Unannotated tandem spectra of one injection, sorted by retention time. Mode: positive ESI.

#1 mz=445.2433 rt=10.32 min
445.242	100
443.330	23
400.239	13
399.232	12
90.978	9
133.084	7
179.040	7
80.947	7
151.102	6
375.101	6
442.430	6
315.175	5
376.834	5
117.087	5
223.166	4
407.045	4
415.038	4
427.315	4

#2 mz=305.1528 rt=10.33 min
303.141	100
80.044	63
236.990	59
247.073	59
177.044	55
237.033	55
303.301	49
168.963	35

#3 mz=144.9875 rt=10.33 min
121.966	100
131.961	22
117.977	6
123.937	3

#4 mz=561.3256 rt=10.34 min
561.324	100
559.383	88
559.518	54
536.870	6
515.318	6
125.123	5
396.090	5
193.107	5
342.996	5
558.430	5
540.477	5
185.158	4
117.089	4
171.139	4
300.294	4
424.924	4
558.481	4
282.181	4

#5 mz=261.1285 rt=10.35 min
261.130	100
190.060	10
174.996	9
238.014	8
238.873	8
90.979	8
123.114	6
190.971	5
220.876	4

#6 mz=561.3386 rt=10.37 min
559.377	100
559.517	84
559.429	16
515.324	11
282.276	11
310.316	11
558.410	9
531.355	8
145.081	7
205.135	7
305.031	7
151.100	6
90.976	6
226.113	6
244.132	6
113.124	5
220.057	5
222.141	5

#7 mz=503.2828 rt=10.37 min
503.284	100
457.275	11
501.335	10
159.939	7
495.571	7
235.219	6
130.164	6
437.931	5
438.187	5
158.016	5
285.796	5
501.379	5
399.226	4
411.274	4
204.998	4
251.120	4
357.188	4
422.959	4

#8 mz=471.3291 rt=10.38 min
471.329	100
241.835	13
394.799	13
454.203	12
233.070	10
345.204	9
468.542	9
201.073	9
469.233	9
166.054	9
193.123	8
428.970	7
337.163	7
403.495	6
352.086	6
243.059	6

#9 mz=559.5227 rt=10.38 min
559.516	100
557.386	13
133.083	13
87.048	13
457.282	12
513.367	11
214.150	11
515.315	11
556.890	10
222.976	10
159.091	9
556.435	8
243.021	8
504.037	7
107.967	7
327.212	7
353.993	7
261.179	6

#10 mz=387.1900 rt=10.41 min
385.259	100
385.220	21
341.184	18
283.149	17
207.031	16
205.186	14
363.937	14
385.168	13
339.314	13
304.985	10

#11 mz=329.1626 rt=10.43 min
90.973	100
327.146	93
143.876	79
263.897	74
209.108	71
260.874	71
239.876	69
283.151	64
312.321	60
286.995	57
312.216	55
327.215	55

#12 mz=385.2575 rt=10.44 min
385.259	100
383.277	83
149.130	13
259.059	13
377.996	12
129.987	11
216.926	10
281.062	10
284.152	10
383.206	10
383.449	9
128.101	8
338.335	8

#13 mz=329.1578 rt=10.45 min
329.156	100
90.975	12
327.215	12
261.013	8
175.100	7
261.115	7
304.141	7
327.248	7
92.980	7
327.180	7
279.898	6
237.154	6
283.155	6
88.075	6
211.882	5
116.968	5
263.887	4
162.906	4

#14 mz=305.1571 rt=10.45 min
305.158	100
90.976	19
113.048	11
80.950	10
168.966	8
189.164	8
303.133	7

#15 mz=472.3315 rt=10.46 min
472.336	100
237.002	33
254.981	25
427.310	23
453.805	21
294.930	20
454.851	19
148.005	18
470.340	17
98.983	16
397.270	14

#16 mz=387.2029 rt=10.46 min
387.200	100
385.255	28
385.217	14
341.196	10
227.021	7
283.266	4
357.211	4
342.198	4
385.167	4
190.900	4
343.404	3

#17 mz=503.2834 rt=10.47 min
503.284	100
457.279	23
501.339	20
458.285	19
501.391	8
437.230	7
461.371	6
301.213	5
500.386	5
215.106	5
501.273	5
80.948	5
418.988	4
500.328	4
334.972	4
369.208	4

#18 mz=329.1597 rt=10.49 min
329.157	100
257.216	7
232.872	7
259.077	7
287.909	7
203.144	6
191.898	6
159.959	6
262.890	6
281.906	5
261.011	4
287.198	4
288.970	4

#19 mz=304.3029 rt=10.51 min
304.301	100
113.059	23
297.959	10
237.102	10
299.059	10
212.236	9
262.019	7
114.062	6

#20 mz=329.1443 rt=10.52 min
283.170	100
245.026	90
271.127	90
244.876	73
212.888	71
263.022	71
90.973	68
134.020	66
299.685	61
158.956	59
253.903	59
285.186	59
223.119	56
261.936	56
327.388	41
259.127	39

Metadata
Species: Homo sapiens
Instrument: maXis
Study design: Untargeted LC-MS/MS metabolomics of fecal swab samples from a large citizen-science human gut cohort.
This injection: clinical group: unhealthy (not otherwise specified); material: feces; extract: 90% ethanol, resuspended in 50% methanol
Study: AmericanGut3K dataset
